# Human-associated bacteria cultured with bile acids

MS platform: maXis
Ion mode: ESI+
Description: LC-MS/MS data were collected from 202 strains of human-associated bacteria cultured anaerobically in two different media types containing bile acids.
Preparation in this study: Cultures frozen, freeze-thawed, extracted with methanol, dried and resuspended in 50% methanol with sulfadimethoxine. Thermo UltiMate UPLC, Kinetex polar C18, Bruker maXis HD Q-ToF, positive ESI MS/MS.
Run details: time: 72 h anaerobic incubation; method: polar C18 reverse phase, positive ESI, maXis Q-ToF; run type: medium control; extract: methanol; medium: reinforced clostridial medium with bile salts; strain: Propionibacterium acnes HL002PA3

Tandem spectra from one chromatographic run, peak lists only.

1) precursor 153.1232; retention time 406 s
	81.0272 7
	95.0293 5
	96.0589 7
	111.0714 15
	116.0319 6
	125.0910 7
	126.0919 3
	151.0726 8
	153.1240 100

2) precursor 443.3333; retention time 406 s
	134.9895 6
	135.1015 4
	175.0169 5
	224.0904 4
	224.8740 5
	261.1320 5
	262.8604 5
	264.9182 5
	323.0441 6
	441.3225 5
	443.3361 100

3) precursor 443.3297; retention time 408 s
	128.9362 7
	175.0003 6
	180.1353 5
	182.8788 6
	184.8759 15
	205.1453 6
	221.0678 6
	225.0357 6
	279.2047 6
	330.3146 6
	351.0788 6
	399.2822 5
	402.2181 6
	443.3320 100

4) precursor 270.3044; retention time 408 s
	95.0643 7
	102.1052 7
	111.0596 8
	134.9856 6
	149.1213 4
	186.2077 31
	270.3053 100

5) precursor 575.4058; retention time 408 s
	90.9642 9
	125.0775 8
	188.9489 11
	200.9356 19
	201.9394 8
	238.9227 9
	250.1664 10
	252.1458 9
	252.8666 9
	413.1878 10
	438.2628 10
	474.2458 9
	572.4805 11
	575.4081 100

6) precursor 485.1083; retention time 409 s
	148.0214 30
	184.8718 35
	200.1836 46
	211.0914 45
	214.9794 30
	246.2288 31
	252.8606 30
	283.2581 41
	383.1469 38
	399.3181 32
	437.2637 55
	439.2672 47
	482.3787 37
	485.1086 100

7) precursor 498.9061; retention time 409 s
	83.0390 35
	90.9575 100
	158.9488 84
	184.8739 18
	212.2277 35
	226.9420 51
	240.2570 21
	252.8569 10
	258.2664 9
	283.2530 11
	311.2829 8
	322.9612 9
	496.5201 8
	496.8304 16

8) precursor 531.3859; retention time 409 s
	158.9503 7
	159.9554 10
	182.1140 8
	183.1390 10
	200.9371 9
	226.8714 16
	283.2602 29
	372.1975 8
	473.2901 7
	489.8071 7
	497.3195 8
	504.3318 7
	529.2618 9
	531.3855 100

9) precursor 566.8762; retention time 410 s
	90.9569 97
	158.9488 100
	184.8739 14
	221.9611 9
	226.9417 86
	254.8636 12
	267.2617 10
	277.1317 13
	284.2862 12
	300.2915 9
	311.2849 10
	365.2059 10
	499.2950 9
	563.3501 10

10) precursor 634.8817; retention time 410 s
	90.9574 26
	158.9492 71
	200.9404 12
	226.9408 100
	254.8762 11
	291.1100 10
	292.8637 11
	294.8609 17
	362.8410 20
	362.9148 14
	365.0192 11
	513.2111 12
	631.4551 10
	632.6373 13

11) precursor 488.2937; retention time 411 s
	128.9396 31
	158.9463 46
	159.9566 46
	226.9405 39
	250.1680 32
	343.1902 30
	347.1723 27
	403.2521 34
	429.3204 36
	432.2323 43
	457.1456 28
	485.1110 57
	485.4598 29
	488.2963 100

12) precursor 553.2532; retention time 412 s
	90.9585 4
	128.0469 2
	229.2274 2
	264.9155 4
	286.8737 2
	330.3440 3
	337.1937 2
	419.1715 4
	513.6531 3
	521.7886 2
	550.6288 26
	551.3538 5
	551.6310 16
	553.2550 100
